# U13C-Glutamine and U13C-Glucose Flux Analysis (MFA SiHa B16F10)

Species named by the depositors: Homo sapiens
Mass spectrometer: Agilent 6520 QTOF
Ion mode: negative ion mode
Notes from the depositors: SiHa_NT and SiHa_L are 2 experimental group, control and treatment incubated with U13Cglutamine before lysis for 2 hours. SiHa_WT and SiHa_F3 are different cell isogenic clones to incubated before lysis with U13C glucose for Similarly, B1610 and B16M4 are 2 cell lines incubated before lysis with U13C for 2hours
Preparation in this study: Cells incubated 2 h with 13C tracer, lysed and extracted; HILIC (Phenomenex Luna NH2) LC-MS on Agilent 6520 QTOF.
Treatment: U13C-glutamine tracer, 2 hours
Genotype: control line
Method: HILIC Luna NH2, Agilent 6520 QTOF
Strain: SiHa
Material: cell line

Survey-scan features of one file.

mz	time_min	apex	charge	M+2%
655.109	16.80	2.2e3	1	19
150.942	16.80	2.0e3	-	-
304.061	16.80	1.6e3	-	-
253.019	16.80	1.6e3	-	-
233.044	16.80	1.3e3	-	-
370.858	16.80	1.1e3	-	-
634.128	16.82	2.7e3	-	-
255.233	16.82	1.6e3	-	-
230.858	16.82	1.6e3	-	-
208.071	16.82	1.3e3	-	-
654.114	16.83	1.7e3	-	-
638.142	16.83	1.1e3	-	-
626.040	16.83	1.0e3	-	-
235.181	16.83	1.0e3	-	-
614.149	16.85	2.9e3	-	-
709.037	16.85	2.7e3	1	36
604.069	16.85	2.4e3	1	-
416.270	16.85	1.4e3	-	-
587.304	16.85	1.1e3	-	-
725.013	16.87	1.5e3	-	-
122.969	16.87	1.2e3	-	-
325.026	16.87	1.0e3	-	-
651.100	16.88	3.6e3	1	18
192.952	16.88	1.8e3	-	-
693.063	16.88	1.8e3	1	23
635.126	16.90	1.8e3	-	-
307.577	16.90	1.6e3	-	-
615.151	16.92	1.2e3	-	-
146.037	16.92	1.1e3	-	-
192.069	16.93	1.4e3	-	-
338.048	16.95	1.2e3	-	-
328.837	16.95	1.1e3	-	-
265.148	16.97	2.9e3	-	-
211.076	16.97	1.1e3	-	-
195.034	16.98	1.9e3	-	-
156.989	17.00	2.0e3	-	-
193.054	17.00	1.2e3	-	-
143.046	17.00	1.2e3	-	-
332.854	17.02	1.7e3	-	-
370.018	17.02	1.7e3	-	-
382.099	17.02	1.2e3	-	-
343.072	17.03	1.7e3	-	-
254.955	17.03	1.3e3	-	-
309.085	17.03	1.1e3	-	-
447.277	17.03	1.1e3	-	-
473.287	17.03	1.1e3	-	-
192.954	17.05	1.8e3	-	-
334.867	17.05	1.7e3	-	-
436.970	17.05	1.0e3	-	-
408.879	17.05	1.0e3	-	-
290.876	17.07	2.2e3	-	-
991.495	17.07	1.8e3	-	-
338.890	17.07	1.7e3	-	-
208.935	17.07	1.7e3	-	-
254.906	17.07	1.7e3	-	-
354.852	17.07	1.7e3	-	-
285.100	17.07	1.4e3	-	-
312.981	17.07	1.1e3	-	-
432.808	17.07	1.0e3	-	-
96.971	17.08	2.3e3	-	-
198.918	17.08	2.2e3	-	-
991.295	17.08	1.5e3	-	-
991.896	17.08	1.5e3	-	-
412.819	17.08	1.5e3	-	-
235.912	17.08	1.3e3	-	-
388.807	17.08	1.0e3	-	-
288.908	17.08	1.0e3	-	-
330.890	17.10	3.3e3	1	-
310.897	17.10	2.7e3	-	-
214.926	17.10	2.5e3	-	-
253.017	17.10	1.3e3	-	-
368.834	17.12	2.1e3	-	-
991.695	17.12	1.8e3	-	-
296.870	17.12	1.2e3	-	-
230.912	17.13	2.5e3	-	-
175.948	17.13	2.2e3	-	-
291.032	17.13	2.1e3	-	-
392.829	17.13	1.8e3	-	-
313.889	17.13	9.9e2	-	-
294.883	17.15	3.3e3	-	-
256.893	17.15	3.2e3	-	-
370.841	17.15	1.7e3	-	-
275.100	17.17	1.4e3	-	-
276.878	17.17	1.2e3	-	-
283.263	17.17	1.0e3	-	-
408.801	17.18	1.7e3	-	-
328.835	17.18	1.7e3	-	-
186.971	17.18	1.0e3	-	-
332.851	17.20	2.3e3	-	-
134.930	17.20	2.2e3	-	-
428.825	17.20	1.4e3	-	-
410.810	17.20	1.3e3	-	-
332.845	17.22	2.5e3	1	-
216.875	17.22	1.1e3	-	-
310.827	17.23	2.3e3	1	-
386.793	17.23	1.3e3	-	-
254.959	17.23	1.2e3	-	-
176.981	17.25	3.3e3	-	-
346.845	17.25	1.6e3	-	-
390.817	17.25	1.4e3	-	-
406.806	17.25	1.2e3	-	-
250.864	17.27	1.8e3	-	-
334.857	17.27	1.1e3	-	-
290.872	17.28	1.6e3	-	-
230.862	17.28	1.6e3	-	-
388.801	17.28	1.1e3	-	-
310.831	17.30	2.3e3	-	-
232.850	17.30	1.0e3	-	-
134.894	17.33	1.6e3	-	-
160.893	17.33	1.0e3	-	-
330.878	17.35	1.8e3	-	-
197.906	17.35	1.8e3	-	-
152.932	17.35	1.2e3	-	-
178.895	17.37	2.5e3	-	-
236.951	17.37	2.0e3	-	-
247.056	17.40	1.8e3	-	-
276.868	17.40	1.4e3	-	-
312.855	17.40	1.2e3	-	-
154.884	17.42	2.4e3	-	-
263.013	17.43	1.5e3	-	-
325.006	17.43	1.2e3	-	-
275.884	17.43	1.2e3	-	-
341.039	17.45	2.0e3	-	-
140.939	17.45	1.1e3	-	-
362.051	17.47	3.6e3	-	-
310.838	17.47	1.9e3	-	-
325.062	17.47	1.3e3	-	-
193.907	17.47	1.3e3	-	-
311.991	17.47	1.2e3	-	-
254.955	17.48	1.2e3	-	-
198.905	17.48	1.0e3	-	-
428.836	17.50	1.2e3	-	-
312.990	17.50	1.0e3	-	-
285.075	17.52	3.5e3	1	-
330.890	17.52	1.7e3	-	-
252.862	17.52	1.2e3	-	-
285.077	17.53	3.5e3	-	-
273.013	17.53	1.2e3	-	-
193.054	17.53	1.2e3	-	-
310.896	17.57	1.9e3	-	-
137.936	17.57	1.3e3	-	-
304.083	17.58	1.4e3	-	-
276.855	17.60	1.7e3	-	-
312.857	17.60	1.1e3	-	-
233.922	17.62	2.2e3	-	-
214.912	17.62	2.0e3	-	-
177.036	17.65	1.4e3	-	-
211.079	17.65	1.1e3	-	-
271.881	17.67	1.3e3	-	-
265.148	17.68	1.5e3	-	-
192.072	17.68	1.2e3	-	-
177.041	17.70	1.4e3	-	-
368.831	17.70	1.2e3	-	-
270.928	17.72	3.1e3	-	-
347.042	17.72	1.6e3	-	-
234.920	17.73	2.4e3	-	-
330.885	17.73	1.5e3	-	-
326.843	17.73	1.0e3	-	-
253.021	17.75	1.5e3	-	-
233.044	17.75	1.1e3	-	-
326.841	17.75	1.0e3	-	-
196.994	17.77	1.5e3	-	-
294.881	17.77	1.5e3	-	-
332.854	17.80	1.7e3	-	-
370.841	17.82	1.3e3	-	-
459.305	17.82	1.1e3	-	-
342.824	17.83	1.1e3	-	-
475.297	17.83	1.0e3	-	-
156.987	17.85	2.5e3	-	-
146.031	17.85	1.2e3	-	-
473.287	17.85	1.1e3	-	-
432.264	17.85	1.1e3	-	-
254.881	17.87	2.4e3	-	-
285.048	17.87	1.4e3	-	-
211.074	17.87	1.0e3	-	-
150.944	17.88	2.5e3	-	-
177.037	17.88	1.6e3	-	-
332.857	17.88	1.5e3	-	-
285.095	17.88	1.5e3	-	-
233.048	17.88	1.2e3	-	-
294.874	17.88	1.2e3	-	-
235.183	17.88	1.2e3	-	-
155.061	17.88	1.1e3	-	-
312.975	17.92	2.6e3	-	-
460.044	17.92	1.6e3	-	-
308.886	17.92	1.4e3	-	-
193.905	17.92	1.3e3	-	-
310.987	17.92	1.1e3	-	-
234.922	17.93	2.4e3	-	-
276.860	17.93	1.6e3	-	-
208.071	17.93	1.3e3	-	-
270.931	17.95	3.6e3	-	-
263.012	17.95	2.0e3	-	-
146.033	17.95	1.1e3	-	-
254.960	17.97	1.5e3	-	-
332.850	18.02	1.3e3	-	-
209.053	18.02	1.2e3	-	-
617.986	18.02	1.0e3	-	-
233.044	18.02	9.9e2	-	-
129.020	18.05	2.5e3	-	-
197.037	18.05	1.9e3	-	-
307.988	18.05	1.6e3	1	-
300.003	18.05	1.4e3	-	-
275.103	18.05	1.3e3	-	-
297.001	18.05	1.3e3	-	-
250.954	18.05	1.0e3	-	-
114.019	18.07	2.7e3	-	-
271.879	18.07	1.4e3	-	-
654.937	18.08	3.1e3	1	26
228.975	18.08	2.9e3	-	-
638.964	18.08	2.2e3	1	-
87.010	18.08	1.3e3	-	-
601.009	18.10	1.6e3	-	-
147.029	18.10	1.3e3	-	-
295.990	18.10	1.1e3	-	-
308.882	18.12	1.9e3	-	-
271.097	18.12	1.4e3	-	-
312.838	18.12	1.4e3	-	-
266.930	18.12	1.2e3	-	-
692.895	18.12	1.1e3	-	-
115.022	18.13	3.4e3	-	-
294.993	18.13	2.9e3	-	-
156.990	18.13	2.4e3	-	-
112.012	18.13	1.3e3	-	-
309.503	18.13	1.1e3	-	-
299.009	18.13	1.1e3	-	-
214.910	18.15	2.2e3	-	-
176.922	18.15	2.1e3	-	-
330.894	18.15	2.0e3	-	-
620.018	18.15	1.5e3	-	-
309.507	18.15	1.3e3	-	-
257.925	18.15	1.2e3	-	-
213.001	18.15	1.0e3	-	-
254.884	18.17	1.9e3	-	-
780.025	18.17	1.8e3	-	-
113.018	18.17	1.3e3	-	-
285.096	18.18	1.2e3	-	-
308.888	18.22	1.9e3	-	-
294.881	18.22	1.3e3	-	-
211.077	18.22	1.1e3	-	-
743.071	18.22	1.1e3	-	-
176.983	18.25	1.8e3	-	-
234.923	18.27	2.4e3	-	-
350.856	18.27	2.1e3	-	-
248.972	18.28	3.6e3	-	-
238.862	18.30	1.7e3	-	-
176.923	18.32	2.1e3	-	-
230.910	18.32	1.6e3	-	-
377.036	18.32	1.5e3	-	-
114.021	18.32	1.1e3	-	-
156.986	18.33	2.3e3	-	-
249.017	18.33	2.0e3	-	-
275.107	18.33	1.4e3	-	-
755.077	18.33	1.1e3	1	-
257.923	18.33	1.0e3	-	-
94.981	18.35	3.1e3	-	-
310.889	18.35	2.7e3	-	-
294.876	18.35	1.3e3	-	-
364.803	18.35	1.0e3	-	-
233.042	18.37	1.1e3	-	-
377.032	18.38	1.6e3	-	-
133.032	18.38	1.5e3	-	-
332.858	18.38	1.3e3	-	-
192.069	18.38	1.3e3	-	-
222.939	18.38	1.2e3	-	-
60.994	18.40	1.6e3	-	-
252.859	18.40	1.2e3	-	-
174.059	18.42	2.6e3	-	-
254.882	18.42	2.1e3	-	-
304.172	18.42	1.0e3	-	-
192.952	18.43	3.1e3	-	-
326.842	18.43	1.2e3	-	-
272.090	18.43	1.1e3	-	-
249.013	18.45	1.7e3	-	-
392.796	18.45	1.0e3	-	-
285.096	18.47	1.4e3	-	-
254.957	18.47	1.4e3	-	-
233.924	18.48	3.3e3	-	-
352.856	18.48	1.7e3	-	-
308.887	18.48	1.6e3	-	-
184.986	18.48	1.6e3	-	-
222.886	18.48	1.1e3	-	-
196.994	18.52	1.5e3	-	-
233.045	18.52	1.2e3	-	-
283.263	18.52	1.0e3	-	-
249.019	18.53	2.1e3	-	-
294.884	18.53	1.6e3	-	-
156.987	18.55	2.6e3	-	-
146.030	18.55	1.0e3	-	-
140.938	18.57	1.4e3	-	-
238.867	18.57	1.3e3	-	-
368.851	18.57	1.2e3	-	-
432.265	18.57	1.1e3	-	-
190.900	18.58	2.4e3	-	-
98.953	18.58	1.9e3	-	-
308.882	18.58	1.9e3	-	-
447.274	18.58	1.3e3	-	-
478.088	18.58	1.2e3	-	-
461.290	18.58	1.2e3	-	-
441.135	18.60	2.7e3	1	-
253.020	18.60	1.9e3	-	-
271.879	18.60	1.9e3	-	-
358.800	18.60	1.5e3	-	-
285.050	18.60	1.2e3	-	-
475.303	18.62	1.2e3	-	-
312.986	18.62	1.1e3	-	-
285.095	18.63	1.3e3	-	-
1176.231	18.65	3.6e3	-	-
230.860	18.65	3.5e3	-	-
691.975	18.65	1.9e3	-	-
252.861	18.65	1.1e3	-	-
1030.016	18.65	1.1e3	-	-
230.908	18.67	1.9e3	-	-
352.853	18.67	1.7e3	-	-
238.862	18.67	1.4e3	-	-
312.841	18.67	1.2e3	-	-
459.306	18.67	1.1e3	-	-
433.294	18.68	2.1e3	-	-
196.905	18.70	2.9e3	-	-
250.868	18.70	1.5e3	-	-
294.883	18.70	1.5e3	-	-
177.038	18.70	1.5e3	-	-
308.836	18.72	3.6e3	-	-
439.965	18.72	1.9e3	-	-
219.562	18.72	1.2e3	-	-
370.806	18.72	1.1e3	-	-
289.059	18.72	1.0e3	-	-
461.292	18.72	1.0e3	-	-
348.836	18.73	2.0e3	1	-
368.806	18.73	1.5e3	-	-
304.169	18.73	1.0e3	-	-
150.944	18.75	2.8e3	-	-
416.269	18.77	1.6e3	-	-
170.892	18.77	1.3e3	-	-
157.123	18.82	1.3e3	-	-
275.106	18.82	1.1e3	-	-
275.107	18.83	1.0e3	-	-
308.883	18.85	1.7e3	-	-
252.862	18.85	1.1e3	-	-
323.027	18.85	1.1e3	-	-
254.885	18.87	1.8e3	-	-
254.960	18.87	1.3e3	-	-
424.975	18.88	2.1e3	-	-
478.906	18.88	1.7e3	-	-
406.004	18.90	1.3e3	-	-
120.036	18.90	1.0e3	-	-
480.963	18.90	1.0e3	-	-
424.978	18.92	1.7e3	-	-
272.089	18.92	1.2e3	-	-
428.027	18.93	2.1e3	-	-
330.899	18.93	2.0e3	-	-
462.933	18.93	1.2e3	-	-
561.911	18.93	1.1e3	-	-
140.938	18.93	1.0e3	-	-
501.933	18.95	2.7e3	1	-
265.145	18.95	1.0e3	-	-
485.962	18.97	2.2e3	-	-
253.022	18.97	2.1e3	-	-
134.047	18.97	1.7e3	-	-
193.053	18.98	1.1e3	-	-
254.881	19.00	1.9e3	-	-
503.997	19.02	2.9e3	1	-
541.946	19.02	1.2e3	-	-
211.913	19.03	1.7e3	-	-
263.009	19.05	2.5e3	-	-
294.882	19.05	1.9e3	-	-
250.872	19.07	1.3e3	-	-
461.290	19.07	1.1e3	-	-
211.076	19.10	1.5e3	-	-
238.863	19.10	1.1e3	-	-
248.972	19.12	2.4e3	-	-
196.993	19.13	1.6e3	-	-
134.968	19.18	1.3e3	-	-
249.018	19.20	2.1e3	-	-
449.289	19.20	1.7e3	1	-
285.046	19.20	1.6e3	-	-
285.098	19.20	1.3e3	-	-
370.864	19.22	2.7e3	-	-
866.355	19.23	1.2e3	-	-
235.181	19.23	1.1e3	-	-
222.885	19.23	1.0e3	-	-
276.860	19.25	1.4e3	-	-
370.860	19.27	2.4e3	-	-
176.896	19.28	3.1e3	-	-
250.870	19.28	1.6e3	-	-
254.012	19.28	1.2e3	-	-
311.089	19.28	1.0e3	-	-
177.040	19.32	1.3e3	-	-
412.817	19.32	1.2e3	-	-
233.045	19.33	1.3e3	-	-
424.036	19.33	1.0e3	-	-
308.837	19.35	3.5e3	-	-
433.930	19.35	1.8e3	-	-
417.958	19.35	1.5e3	-	-
379.999	19.37	3.1e3	1	-
330.899	19.37	2.5e3	-	-
191.021	19.37	1.2e3	-	-
238.867	19.37	1.1e3	-	-
196.060	19.37	1.0e3	-	-
430.825	19.38	1.3e3	-	-
